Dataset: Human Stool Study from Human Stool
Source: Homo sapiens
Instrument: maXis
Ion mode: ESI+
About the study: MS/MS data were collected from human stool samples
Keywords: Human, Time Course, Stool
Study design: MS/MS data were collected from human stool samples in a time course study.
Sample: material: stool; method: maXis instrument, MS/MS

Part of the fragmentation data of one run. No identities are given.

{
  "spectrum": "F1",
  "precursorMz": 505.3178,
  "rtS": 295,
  "mass_to_charge": [102.0725,124.0851,131.0762,133.0924,134.0958,144.0838,155.1073,166.0966,177.1208,221.1485],
  "relInt": [1376,1047,926,10000,823,3528,853,1523,8022,2037]
}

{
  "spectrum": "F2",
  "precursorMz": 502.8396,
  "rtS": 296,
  "mass_to_charge": [102.0722,124.0856,133.0924,134.0955,144.0838,146.0997,155.1065,166.0978,177.1209,221.1488],
  "relInt": [1558,945,10000,789,3452,695,1071,1147,6694,1460]
}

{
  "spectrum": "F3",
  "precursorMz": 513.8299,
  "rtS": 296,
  "mass_to_charge": [133.0921,144.0833,166.0980,177.1204,188.1106,221.1501,233.0810,240.1247,277.1094,491.2848],
  "relInt": [10000,7111,4757,9529,1763,2479,1775,1474,1734,1552]
}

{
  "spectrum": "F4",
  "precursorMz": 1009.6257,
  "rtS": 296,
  "mass_to_charge": [133.0922,177.1203,178.1239,988.6406,1005.6697,1006.6832,1009.6274],
  "relInt": [334,194,70,60,140,85,10000]
}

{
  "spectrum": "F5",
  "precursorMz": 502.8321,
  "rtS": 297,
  "mass_to_charge": [102.0712,124.0850,131.0741,133.0906,144.0816,166.0955,177.1179,221.1446,255.1675,323.7130],
  "relInt": [1942,1428,817,10000,3862,1338,6338,1182,771,1030]
}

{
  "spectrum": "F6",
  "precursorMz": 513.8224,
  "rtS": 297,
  "mass_to_charge": [102.0712,133.0902,144.0817,166.0948,177.1182,188.1095,221.1458,233.0781,240.1187,277.1035],
  "relInt": [1742,10000,7527,3302,9481,1831,2756,1747,1742,1968]
}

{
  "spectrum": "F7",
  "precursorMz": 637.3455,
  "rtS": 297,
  "mass_to_charge": [343.1771,344.1852,345.1881,346.1894,468.2653,469.2731,470.2757,512.2563,513.2579,637.3462],
  "relInt": [3469,10000,2371,287,273,1746,623,1354,416,3108]
}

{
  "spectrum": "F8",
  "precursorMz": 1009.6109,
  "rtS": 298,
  "mass_to_charge": [131.0750,133.0902,134.0966,177.1182,178.1222,446.2913,513.3002,1005.6470,1006.6545,1009.6119],
  "relInt": [110,297,87,257,126,78,72,116,102,10000]
}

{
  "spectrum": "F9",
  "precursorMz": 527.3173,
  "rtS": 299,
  "mass_to_charge": [102.0698,124.0826,131.0724,133.0887,134.0925,144.0794,155.1013,166.0924,177.1159,221.1433],
  "relInt": [1078,677,665,10000,701,4023,955,2150,6470,1940]
}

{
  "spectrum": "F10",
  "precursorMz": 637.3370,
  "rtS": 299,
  "mass_to_charge": [343.1725,344.1809,345.1833,346.1853,468.2552,469.2667,470.2711,512.2489,513.2523,637.3379],
  "relInt": [3923,10000,2206,283,211,1973,663,1248,414,2986]
}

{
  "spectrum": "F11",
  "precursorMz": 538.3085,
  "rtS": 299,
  "mass_to_charge": [133.0887,144.0798,166.0935,177.1152,188.1067,221.1422,535.3005,535.8016,536.3003,538.3096],
  "relInt": [509,283,180,322,105,109,383,376,181,10000]
}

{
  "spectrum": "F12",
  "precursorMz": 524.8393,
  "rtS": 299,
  "mass_to_charge": [102.0696,124.0839,133.0888,144.0795,155.1017,166.0924,177.1160,178.1189,221.1432,523.2852],
  "relInt": [1554,1064,10000,2859,1135,1093,5942,593,1461,549]
}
